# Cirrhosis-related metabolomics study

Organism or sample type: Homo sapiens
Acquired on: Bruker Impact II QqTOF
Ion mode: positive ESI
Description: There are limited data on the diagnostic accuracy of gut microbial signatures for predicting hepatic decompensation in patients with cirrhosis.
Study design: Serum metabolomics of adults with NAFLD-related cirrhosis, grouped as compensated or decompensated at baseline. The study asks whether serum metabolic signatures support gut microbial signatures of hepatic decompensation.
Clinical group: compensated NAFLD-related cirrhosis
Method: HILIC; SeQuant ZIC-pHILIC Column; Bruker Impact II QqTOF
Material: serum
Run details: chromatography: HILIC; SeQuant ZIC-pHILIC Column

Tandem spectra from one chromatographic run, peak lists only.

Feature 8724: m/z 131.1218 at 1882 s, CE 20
84.0812,358
86.0960,999

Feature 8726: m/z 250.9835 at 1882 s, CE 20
196.9662,581
223.9773,999
241.9883,964
250.9866,772

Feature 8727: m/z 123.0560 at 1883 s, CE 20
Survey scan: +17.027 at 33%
122.0975,999

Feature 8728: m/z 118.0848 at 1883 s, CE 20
72.0809,999

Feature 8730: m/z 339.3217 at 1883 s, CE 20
338.3419,999

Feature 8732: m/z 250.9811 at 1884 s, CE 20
196.9661,481
223.9760,999
241.9870,790

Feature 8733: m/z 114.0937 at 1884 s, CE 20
70.0653,999

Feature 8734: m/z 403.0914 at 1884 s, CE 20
385.0786,447
403.0925,999

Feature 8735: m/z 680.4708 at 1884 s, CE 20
607.3914,269
663.4545,999
664.4566,588
665.4576,111

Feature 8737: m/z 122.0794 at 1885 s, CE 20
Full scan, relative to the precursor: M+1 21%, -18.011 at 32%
122.0975,999

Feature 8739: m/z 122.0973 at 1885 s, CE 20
122.0981,999

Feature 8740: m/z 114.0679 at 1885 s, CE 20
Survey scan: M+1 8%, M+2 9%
70.0645,686
114.0666,999

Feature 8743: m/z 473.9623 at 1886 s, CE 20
464.9597,834
473.9584,999

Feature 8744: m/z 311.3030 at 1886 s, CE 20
91.0538,999
149.0234,464

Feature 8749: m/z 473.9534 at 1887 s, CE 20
464.9548,923
473.9589,999

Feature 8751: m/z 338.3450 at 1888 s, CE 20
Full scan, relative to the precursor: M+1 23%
90.0549,999
338.3409,873

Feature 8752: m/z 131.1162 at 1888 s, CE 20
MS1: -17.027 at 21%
86.0970,999

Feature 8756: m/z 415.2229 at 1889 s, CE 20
119.0856,999

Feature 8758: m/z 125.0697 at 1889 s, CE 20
125.0718,999

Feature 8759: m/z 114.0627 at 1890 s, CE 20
70.0654,999
114.0663,802

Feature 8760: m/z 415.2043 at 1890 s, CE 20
119.0854,999

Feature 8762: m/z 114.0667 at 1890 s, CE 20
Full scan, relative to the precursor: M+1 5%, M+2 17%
70.0648,999
114.0663,990

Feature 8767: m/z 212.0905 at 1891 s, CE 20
89.0602,999

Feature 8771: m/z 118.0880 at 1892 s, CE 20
72.0807,999

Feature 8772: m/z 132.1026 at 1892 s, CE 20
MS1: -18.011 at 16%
86.0966,999

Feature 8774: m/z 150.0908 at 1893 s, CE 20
150.0918,999

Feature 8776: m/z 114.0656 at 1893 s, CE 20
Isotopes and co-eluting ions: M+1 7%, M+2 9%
70.0655,562
114.0662,999

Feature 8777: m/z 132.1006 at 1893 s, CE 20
86.0959,999

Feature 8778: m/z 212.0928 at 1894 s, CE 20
212.0955,999

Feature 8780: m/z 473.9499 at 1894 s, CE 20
464.9567,999

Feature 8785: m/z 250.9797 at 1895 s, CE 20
196.9651,719
223.9758,999
241.9868,884

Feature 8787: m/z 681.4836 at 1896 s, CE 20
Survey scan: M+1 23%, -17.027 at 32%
607.3881,234
663.4545,999
664.4583,618
665.4602,183

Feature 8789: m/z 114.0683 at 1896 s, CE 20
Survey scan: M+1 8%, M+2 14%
70.0656,999
114.0670,885

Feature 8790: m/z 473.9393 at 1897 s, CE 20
464.9600,999

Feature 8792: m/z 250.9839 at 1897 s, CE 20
196.9657,506
223.9769,999
241.9876,569
250.9871,479

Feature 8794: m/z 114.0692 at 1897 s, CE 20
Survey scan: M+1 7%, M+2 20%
70.0649,999
114.0661,669

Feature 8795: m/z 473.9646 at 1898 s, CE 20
464.9548,999

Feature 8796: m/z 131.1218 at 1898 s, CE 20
86.0959,999

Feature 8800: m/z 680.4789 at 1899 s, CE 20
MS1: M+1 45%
607.3970,145
663.4535,999
664.4599,519
665.4625,116

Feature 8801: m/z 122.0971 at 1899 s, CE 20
122.0959,999

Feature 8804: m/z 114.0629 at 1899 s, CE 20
70.0650,883
114.0664,999

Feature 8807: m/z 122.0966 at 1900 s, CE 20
122.0966,999

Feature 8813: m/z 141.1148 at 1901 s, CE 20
98.0966,999

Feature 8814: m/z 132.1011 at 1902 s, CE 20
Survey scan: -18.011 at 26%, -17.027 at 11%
86.0962,999

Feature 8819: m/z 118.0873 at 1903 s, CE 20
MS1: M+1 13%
72.0806,999

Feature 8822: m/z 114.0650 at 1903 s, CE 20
70.0645,999
114.0669,801

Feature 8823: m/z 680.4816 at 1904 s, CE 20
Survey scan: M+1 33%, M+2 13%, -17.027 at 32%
607.3878,245
663.4534,999
664.4538,602
665.4653,122

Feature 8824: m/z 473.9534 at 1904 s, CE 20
464.9547,661
473.9562,999

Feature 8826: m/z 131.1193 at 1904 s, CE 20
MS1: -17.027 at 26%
86.0966,999
131.1163,283

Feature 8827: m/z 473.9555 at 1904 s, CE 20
473.9569,999

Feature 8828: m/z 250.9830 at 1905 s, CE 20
196.9674,427
223.9763,754
241.9860,999

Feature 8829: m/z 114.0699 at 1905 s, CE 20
70.0647,645
114.0662,999

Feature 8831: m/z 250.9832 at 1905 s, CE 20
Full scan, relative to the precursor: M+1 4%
196.9655,584
223.9756,840
241.9859,999

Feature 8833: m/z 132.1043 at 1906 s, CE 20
86.0965,999

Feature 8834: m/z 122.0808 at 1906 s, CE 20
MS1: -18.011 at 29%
122.0967,999

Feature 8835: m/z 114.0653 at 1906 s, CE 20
70.0647,999
114.0661,964

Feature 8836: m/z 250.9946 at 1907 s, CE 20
196.9659,451
223.9755,999
241.9864,658

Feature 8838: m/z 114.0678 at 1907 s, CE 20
70.0654,999
114.0667,866

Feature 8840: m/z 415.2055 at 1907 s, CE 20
119.0860,999

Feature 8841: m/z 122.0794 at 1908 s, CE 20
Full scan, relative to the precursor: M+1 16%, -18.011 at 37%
122.0961,999
